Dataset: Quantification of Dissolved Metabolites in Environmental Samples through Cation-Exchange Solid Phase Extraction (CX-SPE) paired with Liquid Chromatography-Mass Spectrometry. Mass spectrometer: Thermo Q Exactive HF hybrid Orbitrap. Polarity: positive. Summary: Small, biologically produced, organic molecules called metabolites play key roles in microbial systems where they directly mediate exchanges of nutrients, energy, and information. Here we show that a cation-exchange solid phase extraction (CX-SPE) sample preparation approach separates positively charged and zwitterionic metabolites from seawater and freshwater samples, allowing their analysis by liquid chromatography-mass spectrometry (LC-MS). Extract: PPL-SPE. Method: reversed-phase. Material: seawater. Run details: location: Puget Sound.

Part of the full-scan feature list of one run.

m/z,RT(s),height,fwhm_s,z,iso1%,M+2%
149.081,79,7.1e4,2,-,-,-
310.129,79,7.1e4,8,-,-,-
458.130,79,6.7e4,12,-,-,-
99.014,79,6.5e4,7,-,-,-
278.139,79,6.4e4,6,-,-,-
223.108,80,2.1e5,3,-,-,-
177.055,80,2.0e5,71,-,-,-
277.105,80,2.0e5,2,-,-,-
272.113,80,1.6e5,4,-,-,-
139.052,80,1.5e5,3,-,-,-
140.034,80,1.3e5,3,-,-,-
209.139,80,1.0e5,2,-,-,-
310.140,80,1.0e5,4,-,-,-
274.176,80,9.6e4,4,-,-,-
263.103,80,8.2e4,7,-,-,-
210.076,80,7.2e4,3,-,-,-
299.076,80,7.1e4,8,-,-,-
321.108,80,7.1e4,16,-,-,-
151.097,80,6.6e4,2,-,-,-
283.129,80,2.1e5,6,-,-,-
231.120,80,9.1e4,2,-,-,-
428.119,80,8.1e4,25,-,-,-
213.078,80,8.0e4,3,-,-,-
286.129,80,7.6e4,7,-,-,-
283.082,80,7.6e4,6,-,-,-
315.108,80,7.4e4,8,-,-,-
283.093,80,7.0e4,3,-,-,-
229.119,80,1.9e5,4,-,-,-
327.108,80,1.0e5,63,-,-,-
233.102,80,9.1e4,5,-,-,-
278.160,81,4.4e5,5,1,14,-
169.086,81,3.1e5,7,-,-,-
160.076,81,1.9e5,3,-,-,-
235.118,81,1.8e5,3,-,-,-
316.197,81,1.7e5,4,-,-,-
178.123,81,1.6e5,10,-,-,-
237.087,81,9.2e4,14,-,-,-
144.138,81,7.6e4,7,-,-,-
368.146,81,7.3e4,14,-,-,-
225.076,81,7.3e4,8,-,-,-
